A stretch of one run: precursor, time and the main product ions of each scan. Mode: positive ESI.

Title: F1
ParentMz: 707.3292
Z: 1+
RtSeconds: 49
peak_list:
  59.061: 31
  152.070: 44
  184.073: 32
  194.081: 60
  210.112: 28
  253.094: 40
  373.138: 222
  388.163: 175
  389.169: 31
  403.186: 999
  404.190: 136
  492.212: 165
  493.219: 27
  524.238: 154
  555.258: 90
  556.265: 77
  611.249: 56
  643.274: 33

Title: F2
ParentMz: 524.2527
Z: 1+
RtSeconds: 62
peak_list:
  57.071: 36
  59.061: 327
  83.050: 142
  104.107: 40
  117.010: 93
  147.020: 42
  165.031: 132
  175.015: 159
  231.078: 47
  275.068: 56
  331.130: 362
  377.092: 113
  387.194: 122
  395.102: 273
  433.154: 118
  451.164: 999
  452.167: 133
  469.119: 42

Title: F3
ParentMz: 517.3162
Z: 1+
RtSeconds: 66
peak_list:
  59.061: 20
  60.082: 29
  86.097: 134
  104.107: 39
  125.000: 69
  184.073: 999
  185.077: 30
  517.317: 123

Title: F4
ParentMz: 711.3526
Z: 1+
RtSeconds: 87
peak_list:
  59.061: 999
  74.097: 113
  711.353: 278

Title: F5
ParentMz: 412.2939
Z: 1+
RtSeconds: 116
peak_list:
  59.061: 77
  74.097: 24
  376.318: 999
  377.322: 163
  412.295: 264

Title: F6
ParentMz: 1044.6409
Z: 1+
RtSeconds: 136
peak_list:
  104.108: 34
  184.073: 28
  376.318: 664
  377.321: 72
  691.313: 999
  692.317: 219

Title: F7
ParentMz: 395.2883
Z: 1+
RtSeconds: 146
peak_list:
  59.061: 999
  80.948: 67
  82.945: 366
  83.086: 38
  95.086: 39
  139.048: 71
  357.237: 188
  358.240: 59
  395.287: 922

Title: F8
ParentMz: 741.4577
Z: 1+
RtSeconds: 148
peak_list:
  59.061: 42
  74.097: 88
  80.948: 999
  102.128: 36
  309.279: 58
  343.223: 24
  357.237: 644
  358.241: 73
  393.214: 647
  394.218: 83

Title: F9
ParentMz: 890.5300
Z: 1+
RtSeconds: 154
peak_list:
  86.097: 197
  104.108: 43
  125.000: 108
  184.073: 999
  185.077: 43
  890.528: 180

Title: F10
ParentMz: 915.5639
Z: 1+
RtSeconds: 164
peak_list:
  86.097: 208
  104.107: 22
  125.000: 114
  184.073: 999
  185.077: 23
  879.586: 23
  915.560: 144

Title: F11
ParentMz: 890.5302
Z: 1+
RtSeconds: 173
peak_list:
  86.097: 221
  104.107: 40
  125.000: 102
  184.073: 999
  185.076: 45
  890.529: 169

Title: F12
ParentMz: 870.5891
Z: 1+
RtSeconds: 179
peak_list:
  86.097: 196
  104.108: 32
  125.000: 99
  184.073: 999
  185.076: 48
  870.580: 123

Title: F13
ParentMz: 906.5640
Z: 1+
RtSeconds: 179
peak_list:
  86.097: 235
  125.000: 135
  184.073: 999
  185.076: 41
  906.559: 130

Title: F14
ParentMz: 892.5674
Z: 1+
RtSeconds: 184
peak_list:
  71.074: 32
  86.097: 304
  87.100: 25
  104.108: 38
  125.000: 109
  184.073: 999
  185.077: 67
  671.490: 37
  672.496: 46
  709.500: 276
  710.504: 69
  833.491: 78
  834.490: 30
  892.557: 281

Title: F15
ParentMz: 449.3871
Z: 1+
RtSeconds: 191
peak_list:
  59.061: 999
  69.071: 24
  81.070: 32
  83.086: 29
  88.113: 29
  95.086: 30
  97.102: 22
  149.023: 51
  150.027: 27
  319.299: 48
  336.326: 168
  337.328: 27
  368.352: 160
  369.356: 26
  404.329: 70

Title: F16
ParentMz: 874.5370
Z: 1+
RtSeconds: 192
peak_list:
  86.097: 200
  104.108: 22
  125.000: 108
  184.073: 999
  185.077: 27
  874.533: 135

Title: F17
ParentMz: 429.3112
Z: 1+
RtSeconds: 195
peak_list:
  59.061: 23
  60.045: 37
  338.340: 21
  376.317: 79
  377.321: 46
  390.334: 999
  391.337: 629
  392.340: 178
  393.343: 25
  429.311: 211

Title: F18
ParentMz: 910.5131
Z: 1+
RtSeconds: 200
peak_list:
  86.097: 224
  125.000: 117
  184.073: 999
  185.077: 39
  910.504: 119

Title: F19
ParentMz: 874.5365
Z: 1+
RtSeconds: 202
peak_list:
  86.097: 207
  104.107: 33
  125.000: 114
  184.073: 999
  185.077: 28
  874.534: 128

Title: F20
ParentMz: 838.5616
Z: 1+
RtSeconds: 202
peak_list:
  60.082: 39
  86.097: 210
  104.107: 42
  125.000: 108
  184.073: 999
  185.077: 27
  655.491: 20
  838.558: 130

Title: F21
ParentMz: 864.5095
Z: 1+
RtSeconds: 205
peak_list:
  60.082: 36
  86.097: 190
  125.000: 106
  184.073: 999
  185.077: 61
  864.517: 114

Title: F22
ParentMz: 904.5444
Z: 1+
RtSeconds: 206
peak_list:
  86.097: 229
  104.107: 31
  125.000: 111
  184.073: 999
  185.077: 48
  685.501: 68
  686.504: 21
  721.490: 31
  845.478: 30
  846.598: 21
  904.545: 163

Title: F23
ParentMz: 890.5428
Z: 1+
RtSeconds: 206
peak_list:
  86.097: 194
  104.107: 21
  125.000: 98
  184.073: 999
  185.077: 48
  890.539: 130

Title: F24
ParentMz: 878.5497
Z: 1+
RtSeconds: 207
peak_list:
  86.097: 199
  104.108: 25
  125.000: 104
  184.073: 999
  185.077: 91
  695.487: 26
  878.551: 115

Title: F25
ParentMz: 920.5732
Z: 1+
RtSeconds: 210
peak_list:
  71.074: 23
  86.097: 211
  104.108: 37
  125.000: 99
  184.073: 999
  185.077: 51
  701.532: 75
  920.572: 143

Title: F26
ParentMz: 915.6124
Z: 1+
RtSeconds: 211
peak_list:
  71.074: 21
  86.097: 212
  104.108: 26
  125.000: 114
  184.073: 999
  185.077: 47

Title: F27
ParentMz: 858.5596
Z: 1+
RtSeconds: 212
peak_list:
  60.082: 39
  86.097: 212
  104.107: 28
  125.000: 101
  184.073: 999
  185.077: 40
  858.565: 107

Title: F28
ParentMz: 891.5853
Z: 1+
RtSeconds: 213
peak_list:
  86.097: 195
  104.107: 36
  125.000: 94
  163.111: 72
  184.073: 999
  185.077: 76
  203.143: 27
  217.158: 45
  219.174: 508
  220.097: 35
  220.178: 38
  306.111: 22
  334.175: 34
  524.277: 30
  709.501: 20
  787.500: 89
  788.502: 32

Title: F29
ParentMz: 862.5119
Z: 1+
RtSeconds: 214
peak_list:
  60.082: 27
  86.097: 203
  125.000: 103
  184.073: 999
  185.077: 28
  219.174: 46
  679.490: 71
  803.482: 30
  862.521: 176

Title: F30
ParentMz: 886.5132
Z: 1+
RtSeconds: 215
peak_list:
  86.097: 196
  125.000: 92
  184.073: 999
  185.077: 52
  629.476: 20
  828.538: 29
  886.505: 148

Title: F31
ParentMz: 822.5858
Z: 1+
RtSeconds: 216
peak_list:
  59.061: 20
  60.082: 39
  86.097: 185
  125.000: 104
  184.073: 999
  185.077: 31
  219.174: 29
  822.588: 143

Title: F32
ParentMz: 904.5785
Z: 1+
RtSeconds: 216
peak_list:
  71.074: 23
  86.097: 241
  88.113: 25
  104.107: 36
  125.000: 122
  184.073: 999
  185.076: 60
  219.174: 33
  685.502: 33

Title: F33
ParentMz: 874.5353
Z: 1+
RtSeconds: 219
peak_list:
  86.097: 200
  104.107: 29
  125.000: 101
  184.073: 999
  185.077: 36
  816.579: 29
  874.532: 126

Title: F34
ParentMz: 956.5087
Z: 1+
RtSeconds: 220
peak_list:
  71.074: 23
  86.097: 209
  125.000: 118
  184.073: 999
  185.077: 59
  956.520: 179

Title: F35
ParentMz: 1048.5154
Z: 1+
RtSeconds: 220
peak_list:
  86.097: 238
  98.985: 32
  125.000: 149
  184.073: 999
  185.077: 55
  1048.515: 242

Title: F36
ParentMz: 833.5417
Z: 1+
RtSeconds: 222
peak_list:
  60.082: 20
  86.097: 89
  125.000: 48
  161.096: 29
  163.112: 100
  184.073: 451
  185.077: 28
  203.143: 57
  217.159: 76
  219.174: 999
  220.097: 86
  220.177: 77
  260.164: 32
  306.109: 55
  346.176: 27
  468.214: 23
  524.275: 44

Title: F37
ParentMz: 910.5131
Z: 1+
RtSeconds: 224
peak_list:
  71.074: 25
  86.097: 215
  104.108: 24
  125.000: 121
  184.073: 999
  185.076: 48
  653.475: 31
  852.544: 60
  910.503: 116

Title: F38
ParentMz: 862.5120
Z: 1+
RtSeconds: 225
peak_list:
  60.082: 32
  86.097: 206
  104.107: 22
  125.000: 108
  184.073: 999
  185.077: 30
  219.174: 35
  679.489: 61
  862.520: 143

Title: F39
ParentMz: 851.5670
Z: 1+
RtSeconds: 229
peak_list:
  60.082: 37
  86.097: 198
  104.107: 37
  125.000: 101
  184.073: 999
  185.077: 37
  815.591: 24
  851.564: 129

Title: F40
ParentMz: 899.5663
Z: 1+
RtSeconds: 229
peak_list:
  71.074: 24
  86.097: 217
  104.107: 24
  125.000: 102
  184.073: 999
  185.077: 46
  680.517: 22
  863.592: 23
  899.565: 79

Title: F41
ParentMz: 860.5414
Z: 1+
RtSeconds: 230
peak_list:
  71.074: 32
  86.097: 300
  89.060: 47
  125.000: 107
  146.982: 21
  184.073: 999
  185.077: 75
  677.473: 243
  678.477: 65
  801.465: 130
  802.467: 41
  860.536: 201

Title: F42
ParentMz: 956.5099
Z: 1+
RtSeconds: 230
peak_list:
  71.074: 21
  86.097: 212
  104.107: 20
  125.000: 130
  184.073: 999
  185.077: 56
  956.516: 185

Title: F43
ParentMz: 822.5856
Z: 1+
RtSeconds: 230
peak_list:
  59.061: 20
  60.082: 43
  86.097: 183
  104.107: 25
  125.000: 108
  184.073: 999
  185.077: 60
  822.585: 135

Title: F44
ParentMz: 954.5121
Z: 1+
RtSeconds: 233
peak_list:
  86.097: 212
  104.108: 27
  125.000: 128
  184.073: 999
  185.077: 40
  954.520: 199

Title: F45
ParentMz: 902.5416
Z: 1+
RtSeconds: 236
peak_list:
  86.097: 216
  125.000: 101
  181.026: 39
  184.073: 999
  185.077: 52
  369.184: 42
  857.489: 41
  902.545: 138

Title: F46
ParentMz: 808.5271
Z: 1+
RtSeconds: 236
peak_list:
  60.082: 34
  86.097: 189
  125.000: 111
  184.073: 999
  185.077: 131
  186.078: 21
  757.559: 35
  775.568: 27
  789.582: 29

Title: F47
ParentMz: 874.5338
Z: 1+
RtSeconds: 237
peak_list:
  86.097: 210
  104.107: 29
  125.000: 112
  184.073: 999
  185.077: 43
  874.537: 112

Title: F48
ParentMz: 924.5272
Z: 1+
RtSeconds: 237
peak_list:
  86.097: 199
  104.107: 26
  125.000: 107
  184.073: 999
  185.077: 41
  924.525: 127

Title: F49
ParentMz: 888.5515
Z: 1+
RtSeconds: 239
peak_list:
  86.097: 204
  104.108: 30
  125.000: 113
  184.073: 999
  185.077: 48
  852.575: 21
  888.540: 103

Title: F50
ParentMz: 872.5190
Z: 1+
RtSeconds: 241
peak_list:
  86.097: 281
  104.107: 23
  125.000: 112
  146.981: 26
  184.073: 999
  185.077: 47
  653.474: 163
  654.475: 43
  689.445: 49
  813.444: 54
  872.529: 151

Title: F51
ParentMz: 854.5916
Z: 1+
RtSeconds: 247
peak_list:
  60.082: 41
  86.097: 184
  104.107: 21
  125.000: 107
  184.073: 999
  185.077: 51
  854.584: 92

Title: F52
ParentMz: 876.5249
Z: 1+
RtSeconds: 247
peak_list:
  86.097: 230
  104.107: 36
  125.000: 109
  184.073: 999
  185.077: 45
  693.504: 62
  817.488: 23

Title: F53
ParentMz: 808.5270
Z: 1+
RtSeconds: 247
peak_list:
  60.082: 41
  86.097: 190
  125.000: 103
  184.073: 999
  185.077: 95

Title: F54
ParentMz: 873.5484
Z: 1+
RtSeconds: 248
peak_list:
  71.074: 32
  86.097: 274
  104.107: 26
  125.000: 99
  146.982: 56
  184.073: 999
  185.077: 34
  632.523: 22
  654.506: 263
  655.509: 71
  778.497: 38
  814.456: 70
  837.569: 21
  873.549: 166

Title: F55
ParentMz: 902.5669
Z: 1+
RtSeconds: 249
peak_list:
  86.097: 198
  104.107: 26
  125.000: 107
  184.073: 999
  185.077: 51
  902.556: 125

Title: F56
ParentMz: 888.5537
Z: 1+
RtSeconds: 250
peak_list:
  86.097: 215
  104.107: 31
  125.000: 119
  184.073: 999
  185.077: 45
  888.547: 126

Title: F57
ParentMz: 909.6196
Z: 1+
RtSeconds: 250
peak_list:
  71.074: 21
  86.097: 206
  104.107: 27
  125.000: 104
  184.073: 999
  185.077: 26
  815.589: 20
  851.568: 166
  852.568: 57

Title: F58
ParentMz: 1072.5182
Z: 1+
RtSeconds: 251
peak_list:
  86.097: 232
  98.985: 30
  125.000: 149
  184.073: 999
  185.077: 42
  198.089: 44
  1004.516: 23
  1036.544: 72
  1037.547: 29
  1072.524: 141

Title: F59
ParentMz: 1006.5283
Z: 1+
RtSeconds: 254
peak_list:
  71.074: 23
  86.097: 215
  98.984: 23
  125.000: 128
  184.073: 999
  185.077: 52
  938.534: 25
  969.560: 21
  970.561: 41
  1006.534: 131

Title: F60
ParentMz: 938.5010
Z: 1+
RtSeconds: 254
peak_list:
  86.097: 188
  125.000: 102
  184.073: 999
  185.077: 57
  938.507: 122

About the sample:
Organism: Homo sapiens
Study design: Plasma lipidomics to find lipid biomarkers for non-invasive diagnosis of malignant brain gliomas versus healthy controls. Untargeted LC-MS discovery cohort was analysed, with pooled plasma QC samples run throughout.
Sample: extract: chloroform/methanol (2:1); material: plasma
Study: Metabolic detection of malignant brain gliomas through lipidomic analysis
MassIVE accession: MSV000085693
